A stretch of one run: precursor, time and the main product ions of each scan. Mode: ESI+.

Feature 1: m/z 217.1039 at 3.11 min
217.103 / 1.000
205.959 / 0.113
205.090 / 0.144
193.007 / 0.075
185.134 / 0.051
184.092 / 0.151
174.950 / 0.086
151.928 / 0.072
150.965 / 0.127
93.066 / 0.089

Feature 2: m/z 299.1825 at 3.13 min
299.184 / 1.000
297.086 / 0.051
293.058 / 0.059
285.190 / 0.065
279.232 / 0.063
278.932 / 0.045
258.226 / 0.041
258.022 / 0.059
257.244 / 0.080
254.083 / 0.082
246.976 / 0.045
243.089 / 0.053
241.123 / 0.039
239.130 / 0.057
221.192 / 0.043
211.077 / 0.049
207.173 / 0.071
198.037 / 0.053
189.157 / 0.076
177.125 / 0.049
161.134 / 0.045
161.091 / 0.043
142.976 / 0.041
141.004 / 0.051
137.112 / 0.039
123.116 / 0.069
95.084 / 0.057
85.026 / 0.053

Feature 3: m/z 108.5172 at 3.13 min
96.008 / 1.000
95.007 / 0.941
87.002 / 0.353
85.010 / 0.735
81.998 / 0.735

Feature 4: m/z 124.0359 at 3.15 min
124.039 / 0.957
113.964 / 1.000

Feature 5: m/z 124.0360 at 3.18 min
124.039 / 1.000
80.049 / 0.329

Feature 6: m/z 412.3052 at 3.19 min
412.303 / 1.000
410.299 / 0.080
408.834 / 0.088
405.121 / 0.078
402.122 / 0.075
394.250 / 0.075
354.063 / 0.067
343.053 / 0.057
341.972 / 0.098
333.018 / 0.060
312.027 / 0.088
295.193 / 0.062
289.112 / 0.057
257.225 / 0.060
223.089 / 0.062
165.086 / 0.088
163.147 / 0.060
157.052 / 0.106
149.130 / 0.073
145.050 / 0.067
142.947 / 0.083
139.074 / 0.078
137.134 / 0.098
133.965 / 0.062
124.009 / 0.093
121.093 / 0.096
105.044 / 0.065
85.027 / 0.093

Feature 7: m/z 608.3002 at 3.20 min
608.298 / 1.000
606.308 / 0.105
605.323 / 0.077
578.922 / 0.083
533.273 / 0.100
503.568 / 0.062
487.275 / 0.077
482.781 / 0.068
479.253 / 0.088
470.747 / 0.073
461.245 / 0.064
455.778 / 0.085
436.479 / 0.083
383.010 / 0.070
308.087 / 0.077
301.212 / 0.199
258.140 / 0.066
253.166 / 0.124
246.163 / 0.066
205.202 / 0.066
191.115 / 0.090
179.043 / 0.070
179.015 / 0.058
162.020 / 0.137
149.061 / 0.062
129.099 / 0.064
121.101 / 0.090
84.046 / 0.060

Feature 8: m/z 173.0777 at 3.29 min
173.077 / 1.000
167.953 / 0.083
165.006 / 0.121
152.017 / 0.121
150.876 / 0.108
149.941 / 0.383
148.945 / 0.117
148.018 / 0.129
146.995 / 0.108
142.929 / 0.062
132.004 / 0.183
131.955 / 0.100
131.927 / 0.071
131.888 / 0.067
125.962 / 0.067
115.076 / 0.133

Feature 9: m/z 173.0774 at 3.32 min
173.078 / 1.000
169.948 / 0.069
167.957 / 0.128
155.976 / 0.045
153.953 / 0.081
150.969 / 0.069
150.000 / 0.066
149.938 / 0.164
132.887 / 0.063
131.926 / 0.084
116.973 / 0.087
83.085 / 0.099

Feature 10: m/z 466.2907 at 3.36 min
466.297 / 1.000
464.345 / 0.194
464.082 / 0.194
460.537 / 0.125
448.218 / 0.091
428.789 / 0.084
422.985 / 0.106
411.200 / 0.091
377.959 / 0.122
368.943 / 0.084
360.165 / 0.084
351.047 / 0.186
350.953 / 0.106
331.268 / 0.114
329.167 / 0.084
289.147 / 0.084
285.187 / 0.106
277.157 / 0.091
253.093 / 0.091
252.067 / 0.103
239.947 / 0.125
202.044 / 0.122
197.957 / 0.114
195.078 / 0.110
184.072 / 0.562
124.998 / 0.125
104.104 / 0.084
100.038 / 0.125

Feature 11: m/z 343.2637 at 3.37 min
343.262 / 1.000
326.251 / 0.127
325.252 / 0.184
298.198 / 0.105
294.956 / 0.092
286.105 / 0.095
283.240 / 0.092
276.951 / 0.089
255.175 / 0.095
244.166 / 0.098
233.153 / 0.140
221.152 / 0.149
217.188 / 0.095
212.158 / 0.152
201.164 / 0.127
187.147 / 0.105
181.128 / 0.143
175.147 / 0.152
173.135 / 0.124
167.099 / 0.105
164.049 / 0.102
159.009 / 0.114
149.134 / 0.130
147.116 / 0.260
133.099 / 0.092
131.087 / 0.149
93.068 / 0.095
81.066 / 0.086

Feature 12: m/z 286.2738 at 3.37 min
286.275 / 0.724
272.989 / 0.054
271.322 / 0.067
269.263 / 0.210
268.260 / 1.000
267.186 / 0.058
265.911 / 0.052
256.004 / 0.060
229.199 / 0.050
203.110 / 0.050
196.125 / 0.060
195.139 / 0.048
171.135 / 0.038
162.137 / 0.042
159.959 / 0.060
153.076 / 0.107
118.084 / 0.040
93.056 / 0.065
87.064 / 0.073
83.022 / 0.054

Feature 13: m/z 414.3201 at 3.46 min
414.323 / 1.000
404.147 / 0.060
380.934 / 0.070
363.134 / 0.080
357.226 / 0.040
353.000 / 0.048
344.849 / 0.052
340.202 / 0.042
331.400 / 0.060
300.864 / 0.052
289.861 / 0.042
278.964 / 0.050
261.185 / 0.046
251.132 / 0.064
245.128 / 0.093
196.855 / 0.066
194.189 / 0.048
172.980 / 0.040
158.107 / 0.040
152.056 / 0.054
145.063 / 0.062
133.083 / 0.046
123.119 / 0.064
120.087 / 0.038
119.083 / 0.163
104.110 / 0.060
97.099 / 0.086
85.028 / 0.151

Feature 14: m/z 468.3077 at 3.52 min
468.313 / 0.557
466.360 / 0.032
466.305 / 0.055
466.168 / 0.089
465.971 / 0.044
465.335 / 0.055
449.241 / 0.092
438.226 / 0.078
428.836 / 0.048
425.458 / 0.060
413.095 / 0.062
407.338 / 0.076
406.148 / 0.050
368.929 / 0.039
351.147 / 0.046
349.016 / 0.044
338.933 / 0.055
338.848 / 0.050
321.655 / 0.055
287.133 / 0.060
285.247 / 0.055
245.153 / 0.055
216.059 / 0.044
204.999 / 0.048
184.074 / 1.000
130.075 / 0.064
86.096 / 0.055

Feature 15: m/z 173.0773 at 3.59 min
173.077 / 1.000
171.091 / 0.125
150.017 / 0.085
149.940 / 0.184
146.997 / 0.074
133.931 / 0.081
131.929 / 0.107
112.075 / 0.118

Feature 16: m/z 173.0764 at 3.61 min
173.078 / 1.000
167.953 / 0.177
167.898 / 0.099
156.958 / 0.058
151.971 / 0.052
151.939 / 0.061
150.014 / 0.055
130.936 / 0.041
112.073 / 0.067
109.956 / 0.055

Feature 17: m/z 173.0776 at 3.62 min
173.076 / 1.000
171.003 / 0.102
169.893 / 0.082
160.095 / 0.148
151.014 / 0.102
149.945 / 0.277
148.038 / 0.129
131.932 / 0.078
131.082 / 0.105
108.915 / 0.102

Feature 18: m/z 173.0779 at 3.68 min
173.078 / 1.000
156.974 / 0.110
149.940 / 0.134
83.049 / 0.089

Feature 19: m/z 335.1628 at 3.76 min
335.162 / 1.000
333.108 / 0.068
326.108 / 0.048
318.065 / 0.048
297.155 / 0.108
283.103 / 0.096
278.115 / 0.152
277.011 / 0.112
264.959 / 0.108
192.891 / 0.072
191.995 / 0.068
187.129 / 0.100
183.018 / 0.096
170.928 / 0.076
134.079 / 0.108
131.003 / 0.088
98.982 / 0.116

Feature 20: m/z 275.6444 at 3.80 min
270.960 / 0.375
267.112 / 0.333
266.125 / 0.458
256.001 / 0.361
255.972 / 0.403
240.095 / 1.000
239.174 / 0.472
237.986 / 0.597
237.214 / 0.458
226.938 / 0.306
214.934 / 0.333
212.992 / 0.347
211.062 / 0.431
196.926 / 0.347
195.065 / 0.361
187.142 / 0.333
184.072 / 0.306
181.024 / 0.403
176.024 / 0.333
165.033 / 0.417
149.017 / 0.319
145.973 / 0.528
137.134 / 0.292
136.928 / 0.319
99.083 / 0.306
97.105 / 0.528
93.067 / 0.500
86.098 / 0.389

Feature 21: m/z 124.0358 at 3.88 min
113.960 / 0.774
96.044 / 1.000
80.048 / 0.839

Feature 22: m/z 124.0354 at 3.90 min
124.039 / 1.000
115.960 / 0.198
81.073 / 0.267
80.049 / 0.248

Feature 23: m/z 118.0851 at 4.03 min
118.086 / 1.000
112.949 / 0.042

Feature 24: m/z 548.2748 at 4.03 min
548.276 / 1.000
546.364 / 0.032
546.260 / 0.102
545.337 / 0.093
545.268 / 0.058
531.253 / 0.037
525.993 / 0.035
521.194 / 0.034
519.195 / 0.037
507.234 / 0.100
506.232 / 0.158
505.229 / 0.753
503.180 / 0.143
487.229 / 0.109
425.265 / 0.065
407.259 / 0.036
367.189 / 0.042
361.264 / 0.045
323.074 / 0.032
257.984 / 0.032
198.034 / 0.032
195.006 / 0.060
184.069 / 0.053
181.109 / 0.035
176.992 / 0.032
154.926 / 0.032
95.001 / 0.031
86.095 / 0.033

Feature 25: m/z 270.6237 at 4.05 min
246.986 / 0.215
234.895 / 0.223
234.122 / 0.285
232.974 / 0.231
230.139 / 0.231
213.952 / 0.085
209.048 / 0.208
195.096 / 0.185
190.016 / 0.246
189.091 / 0.208
186.011 / 0.185
185.084 / 0.115
176.966 / 0.161
172.944 / 0.185
154.940 / 1.000
136.930 / 0.200
135.115 / 0.131
118.919 / 0.292
103.079 / 0.238
87.043 / 0.254

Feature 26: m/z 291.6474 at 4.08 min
283.149 / 0.117
259.241 / 0.122
246.990 / 0.161
244.033 / 0.130
240.094 / 0.126
229.965 / 0.104
184.070 / 1.000
180.943 / 0.109
180.033 / 0.104
175.073 / 0.109
165.016 / 0.178
162.945 / 0.109
160.993 / 0.135
155.012 / 0.104
154.940 / 0.352
139.028 / 0.109
137.974 / 0.104
136.933 / 0.126
130.999 / 0.226
125.057 / 0.170
125.000 / 0.209
104.102 / 0.204
97.064 / 0.165
86.094 / 0.244
79.052 / 0.104

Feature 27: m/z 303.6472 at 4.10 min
302.140 / 0.500
300.914 / 0.450
270.111 / 0.450
267.132 / 1.000
265.006 / 0.500
246.995 / 0.600
240.176 / 0.583
240.096 / 0.800
231.116 / 0.467
228.980 / 0.767
218.063 / 0.467
213.234 / 0.550
206.937 / 0.567
201.018 / 0.533
190.966 / 0.684
184.071 / 0.550
184.058 / 0.533
176.944 / 0.533
175.147 / 0.816
166.125 / 0.533
154.939 / 0.467
145.958 / 0.433
124.999 / 0.533
118.920 / 0.550
113.056 / 0.483
106.042 / 0.633
95.083 / 0.483
88.041 / 0.983

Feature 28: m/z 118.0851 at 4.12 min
118.085 / 1.000
85.945 / 0.066
76.951 / 0.043

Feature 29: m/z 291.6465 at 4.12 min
283.351 / 0.286
282.813 / 0.286
282.131 / 0.447
282.094 / 0.250
281.973 / 0.482
279.160 / 0.643
262.034 / 0.232
259.045 / 0.464
255.128 / 1.000
252.999 / 0.357
249.029 / 0.303
241.102 / 0.357
240.095 / 0.821
227.936 / 0.625
210.973 / 0.411
209.967 / 0.250
184.075 / 0.804
183.020 / 0.357
180.867 / 0.607
168.927 / 0.375
151.145 / 0.250
136.933 / 0.447
123.079 / 0.375
112.988 / 0.696
81.936 / 0.375

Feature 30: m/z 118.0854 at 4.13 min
118.084 / 1.000
106.049 / 0.145

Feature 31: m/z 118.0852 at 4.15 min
118.085 / 1.000
76.931 / 0.057

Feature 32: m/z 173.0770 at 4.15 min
173.078 / 1.000
155.937 / 0.082
150.937 / 0.065
132.002 / 0.085
131.929 / 0.129
119.080 / 0.099
97.993 / 0.058

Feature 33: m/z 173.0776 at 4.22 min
173.077 / 1.000
152.950 / 0.052
148.026 / 0.060
133.928 / 0.086
90.976 / 0.108

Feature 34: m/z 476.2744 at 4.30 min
476.277 / 0.898
465.815 / 0.085
442.752 / 0.049
439.112 / 0.058
438.992 / 0.046
435.238 / 0.058
434.231 / 0.078
433.228 / 1.000
417.244 / 0.066
415.220 / 0.107
414.962 / 0.058
405.314 / 0.068
398.257 / 0.058
382.153 / 0.061
373.157 / 0.054
372.031 / 0.066
361.128 / 0.051
354.266 / 0.078
314.277 / 0.163
313.271 / 0.107
301.896 / 0.058
259.980 / 0.071
256.125 / 0.105
195.001 / 0.107
140.061 / 0.083
123.115 / 0.051
120.969 / 0.063
97.063 / 0.046

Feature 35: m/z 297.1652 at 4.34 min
286.156 / 0.202
285.858 / 0.260
285.123 / 0.237
277.149 / 1.000
276.007 / 0.260
274.014 / 0.364
273.851 / 0.202
259.138 / 0.208
258.009 / 0.509
256.000 / 0.925
254.956 / 0.185
252.943 / 0.220
240.243 / 0.191
240.101 / 0.283
239.234 / 0.555
237.991 / 0.561
237.128 / 0.185
229.193 / 0.179
226.942 / 0.225
214.945 / 0.295
199.942 / 0.353
184.073 / 0.515
181.025 / 0.191
180.958 / 0.208
109.098 / 0.191
107.066 / 0.191
104.107 / 0.480
95.083 / 0.416

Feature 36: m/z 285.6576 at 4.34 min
279.900 / 0.300
279.125 / 0.257
277.149 / 0.628
270.952 / 0.286
269.052 / 0.229
268.758 / 0.529
268.206 / 0.543
267.144 / 0.443
261.104 / 0.343
257.130 / 0.443
254.998 / 0.286
219.034 / 0.543
207.102 / 0.329
184.076 / 1.000
180.956 / 0.600
167.045 / 0.543
157.009 / 0.271
152.058 / 0.329
149.010 / 0.200
131.004 / 0.329
118.921 / 0.714

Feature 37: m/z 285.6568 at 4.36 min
284.148 / 0.302
279.183 / 0.244
277.160 / 1.000
276.861 / 0.628
273.852 / 0.267
273.799 / 0.186
273.008 / 0.326
250.043 / 0.349
236.979 / 0.291
203.994 / 0.233
187.935 / 0.140
184.071 / 0.779
172.947 / 0.372
167.042 / 0.256
136.927 / 0.302
125.002 / 0.279
104.110 / 0.651
89.063 / 0.186

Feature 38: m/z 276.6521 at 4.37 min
262.003 / 1.000
258.036 / 0.656
255.995 / 0.781
239.239 / 0.938
229.996 / 0.812
225.020 / 0.656
215.098 / 0.969
202.999 / 0.406
149.011 / 0.719
136.930 / 0.750
130.065 / 0.688
118.921 / 0.812
115.029 / 0.344

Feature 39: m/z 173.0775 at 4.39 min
173.077 / 1.000
168.025 / 0.127
167.991 / 0.133
155.974 / 0.065
151.940 / 0.149
149.940 / 0.068
128.059 / 0.059
112.079 / 0.105
90.946 / 0.059

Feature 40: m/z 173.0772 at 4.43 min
173.076 / 1.000
162.007 / 0.042
155.971 / 0.068
153.956 / 0.044
149.958 / 0.099
132.949 / 0.038
131.927 / 0.038

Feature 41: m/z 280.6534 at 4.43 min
279.134 / 0.290
273.175 / 0.419
263.228 / 0.339
261.094 / 0.532
251.950 / 0.274
241.096 / 0.468
241.003 / 0.355
240.087 / 0.436
239.910 / 0.339
228.971 / 0.339
224.104 / 0.419
223.093 / 0.355
207.096 / 0.403
184.076 / 1.000
176.052 / 0.436
171.132 / 0.387
168.038 / 0.597
162.999 / 0.339
149.024 / 0.468
136.934 / 0.452
125.001 / 0.919
121.099 / 0.484
97.968 / 0.419
82.977 / 0.581

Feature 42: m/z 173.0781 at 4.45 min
173.078 / 1.000
167.974 / 0.070
155.970 / 0.053
149.948 / 0.135
149.918 / 0.034
148.942 / 0.067
132.006 / 0.056
97.067 / 0.051

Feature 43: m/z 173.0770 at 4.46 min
173.076 / 1.000
169.953 / 0.052
149.947 / 0.076
149.935 / 0.069
143.980 / 0.114
141.958 / 0.055
139.019 / 0.079
132.008 / 0.114
130.013 / 0.065

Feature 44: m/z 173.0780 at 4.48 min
173.079 / 1.000
163.968 / 0.083
153.947 / 0.047
149.961 / 0.100
149.936 / 0.147
117.102 / 0.097
100.990 / 0.070
90.904 / 0.063
84.939 / 0.080

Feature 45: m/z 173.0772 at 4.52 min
173.076 / 1.000
170.975 / 0.060
156.981 / 0.086
155.086 / 0.063
154.964 / 0.076
150.012 / 0.073
145.088 / 0.046
144.980 / 0.086
134.976 / 0.076
132.953 / 0.070
131.949 / 0.079
130.978 / 0.083
130.098 / 0.066
130.059 / 0.093
128.983 / 0.083
120.031 / 0.046
109.957 / 0.046
84.961 / 0.119

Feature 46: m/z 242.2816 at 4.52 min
242.285 / 1.000
223.207 / 0.081
207.014 / 0.068
195.965 / 0.111
183.972 / 0.084
181.103 / 0.059
168.945 / 0.068
85.102 / 0.070

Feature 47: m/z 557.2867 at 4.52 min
555.304 / 0.160
555.271 / 0.148
475.218 / 0.086
475.101 / 0.086
469.209 / 0.079
428.072 / 0.079
413.303 / 0.163
386.274 / 0.383
385.273 / 1.000
367.259 / 0.081
311.233 / 0.361
293.219 / 0.120
247.060 / 0.194
241.206 / 0.079
241.155 / 0.079
223.151 / 0.093
212.148 / 0.084
195.106 / 0.141
190.134 / 0.105
161.136 / 0.096
155.011 / 0.237
149.119 / 0.077
147.078 / 0.079
119.082 / 0.163
117.063 / 0.096
98.981 / 0.086
95.082 / 0.077
93.068 / 0.132

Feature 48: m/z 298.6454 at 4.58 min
290.165 / 0.553
287.917 / 0.617
283.046 / 0.511
282.205 / 0.809
280.721 / 0.234
259.977 / 0.383
254.969 / 0.596
251.909 / 0.447
233.973 / 0.362
198.965 / 1.000
197.034 / 0.575
184.072 / 0.787
154.935 / 0.511
145.102 / 0.596
136.056 / 0.426
115.962 / 0.468

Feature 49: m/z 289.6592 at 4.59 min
288.141 / 0.183
280.106 / 0.147
277.873 / 0.124
274.024 / 0.362
268.112 / 0.138
256.002 / 0.307
252.950 / 0.197
240.099 / 1.000
239.074 / 0.128
237.993 / 0.161
227.076 / 0.239
214.939 / 0.229
199.933 / 0.147
199.021 / 0.119
198.924 / 0.138
194.025 / 0.124
193.035 / 0.179
184.067 / 0.293
179.912 / 0.124
177.031 / 0.133
169.050 / 0.330
167.048 / 0.142
165.157 / 0.124
165.031 / 0.133
163.017 / 0.124
111.104 / 0.119
104.081 / 0.119
95.088 / 0.138

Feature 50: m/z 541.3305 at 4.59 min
541.329 / 0.735
504.342 / 0.085
493.218 / 0.032
486.269 / 0.230
485.264 / 1.000
476.216 / 0.031
475.198 / 0.047
372.194 / 0.035
340.299 / 0.042
339.289 / 0.139
212.055 / 0.048
210.965 / 0.056
184.073 / 0.139
146.981 / 0.089
104.106 / 0.621
86.095 / 0.099

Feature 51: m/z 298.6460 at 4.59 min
297.034 / 0.319
296.058 / 0.435
291.317 / 0.391
290.363 / 0.188
289.699 / 0.275
289.139 / 0.420
285.179 / 0.435
282.282 / 0.246
276.050 / 0.203
272.148 / 0.261
249.108 / 0.681
240.105 / 0.464
240.071 / 0.232
238.980 / 0.319
217.980 / 0.333
184.074 / 1.000
167.022 / 0.348
166.069 / 0.565
163.965 / 0.333
162.944 / 0.275
130.999 / 0.275
97.101 / 0.406

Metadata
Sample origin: Mus musculus
Mass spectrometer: maXis
This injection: health: autism spectrum disorder model
Study: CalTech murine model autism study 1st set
